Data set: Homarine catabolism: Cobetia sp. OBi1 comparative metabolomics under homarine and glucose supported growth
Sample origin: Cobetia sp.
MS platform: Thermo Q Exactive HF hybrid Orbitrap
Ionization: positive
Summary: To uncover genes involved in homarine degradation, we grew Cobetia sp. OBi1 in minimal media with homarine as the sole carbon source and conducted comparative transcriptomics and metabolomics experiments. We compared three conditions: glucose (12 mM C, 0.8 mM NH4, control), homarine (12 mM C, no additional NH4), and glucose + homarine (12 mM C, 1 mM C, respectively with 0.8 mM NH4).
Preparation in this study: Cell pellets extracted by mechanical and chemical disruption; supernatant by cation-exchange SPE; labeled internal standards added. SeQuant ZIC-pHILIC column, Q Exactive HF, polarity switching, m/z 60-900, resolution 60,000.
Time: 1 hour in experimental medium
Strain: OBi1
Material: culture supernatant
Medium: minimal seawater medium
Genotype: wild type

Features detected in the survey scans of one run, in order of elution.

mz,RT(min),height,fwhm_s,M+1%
60.067,19.43,4.0e4,50,-
260.151,19.46,2.0e4,17,-
103.051,19.49,1.7e4,21,-
375.938,19.54,6.3e4,307,-
346.983,19.54,2.6e4,228,-
399.028,19.54,2.4e4,25,-
375.117,19.54,2.3e4,69,-
240.957,19.54,2.3e4,133,-
134.072,19.54,1.8e4,147,-
260.002,19.54,1.8e4,27,-
256.264,19.56,2.1e4,38,-
195.123,19.59,1.8e4,8,-
100.088,19.63,1.3e5,18,-
212.986,19.65,3.8e4,160,-
177.977,19.66,1.9e4,72,-
95.050,19.73,1.4e5,169,-
157.029,19.76,6.1e4,347,-
175.119,19.76,4.0e4,34,-
221.017,19.78,5.1e4,353,-
343.896,19.81,2.0e4,76,-
95.061,19.82,7.3e4,8,-
61.068,19.95,2.5e4,50,-
100.087,19.96,1.3e5,14,-
115.087,19.96,1.1e5,39,-
213.160,19.96,1.8e4,36,-
95.061,19.98,8.1e4,58,-
78.956,19.99,5.1e4,344,-
277.924,19.99,2.1e4,72,-
103.087,20.03,4.5e4,32,-
153.077,20.03,1.9e4,113,-
140.021,20.04,5.8e4,118,-
304.937,20.04,5.1e4,155,-
143.011,20.04,3.2e4,173,-
239.923,20.06,1.9e4,281,-
333.056,20.07,3.2e4,92,-
250.892,20.07,2.2e4,94,-
158.166,20.07,1.8e4,10,-
280.984,20.10,3.9e4,82,-
166.065,20.12,8.1e4,323,-
182.078,20.12,2.7e4,98,-
161.999,20.12,2.3e4,114,-
60.067,20.14,3.2e4,6,-
237.001,20.14,2.1e4,83,-
179.011,20.17,3.5e4,38,-
165.071,20.18,2.4e4,34,-
84.064,20.20,1.1e5,19,-
271.943,20.21,1.7e4,16,-
60.067,20.23,4.1e4,6,-
453.903,20.25,2.4e4,36,-
318.113,20.25,2.0e4,56,-
182.024,20.26,2.4e4,48,-
141.066,20.26,1.9e4,125,-
87.056,20.28,1.0e5,128,-
197.017,20.28,7.5e4,265,-
139.052,20.28,4.7e4,4,-
102.067,20.28,3.9e4,50,-
180.109,20.28,2.5e4,74,-
156.077,20.28,2.0e4,32,-
139.087,20.28,2.0e4,261,-
204.913,20.28,1.9e4,58,-
154.098,20.28,1.9e4,72,-
142.948,20.28,1.8e4,36,-
136.950,20.31,8.4e4,48,-
95.050,20.32,1.4e5,34,11
60.067,20.32,3.9e4,16,-
184.920,20.32,2.3e4,224,-
203.956,20.34,1.4e5,309,-
274.911,20.34,2.4e4,68,-
440.876,20.39,1.9e4,29,-
142.948,20.40,1.8e4,39,-
198.001,20.42,7.6e4,250,-
187.945,20.42,2.1e4,88,-
301.068,20.42,1.9e4,38,-
339.028,20.42,1.8e4,127,-
297.960,20.43,8.8e4,141,-
197.009,20.43,5.9e4,181,-
261.947,20.43,3.3e4,136,-
141.051,20.45,1.3e5,273,-
219.983,20.45,6.0e4,154,-
351.938,20.45,4.9e4,292,-
218.896,20.45,4.7e4,174,-
124.004,20.45,2.0e4,84,-
418.894,20.48,4.5e4,188,-
256.984,20.48,3.7e4,240,-
352.260,20.48,2.6e4,29,-
136.950,20.50,8.8e4,12,-
298.163,20.50,1.9e4,52,-
536.166,20.51,2.4e4,107,-
121.029,20.51,1.7e4,23,-
119.082,20.53,2.9e4,27,-
318.901,20.53,1.8e4,18,-
61.068,20.54,2.2e4,18,-
119.040,20.56,1.1e5,98,-
396.395,20.56,2.6e4,36,-
85.052,20.56,2.0e4,23,-
375.902,20.56,1.9e4,114,-
256.264,20.57,3.4e4,60,-
244.934,20.57,2.3e4,37,-
373.946,20.62,1.7e4,56,-
136.950,20.64,8.6e4,8,-
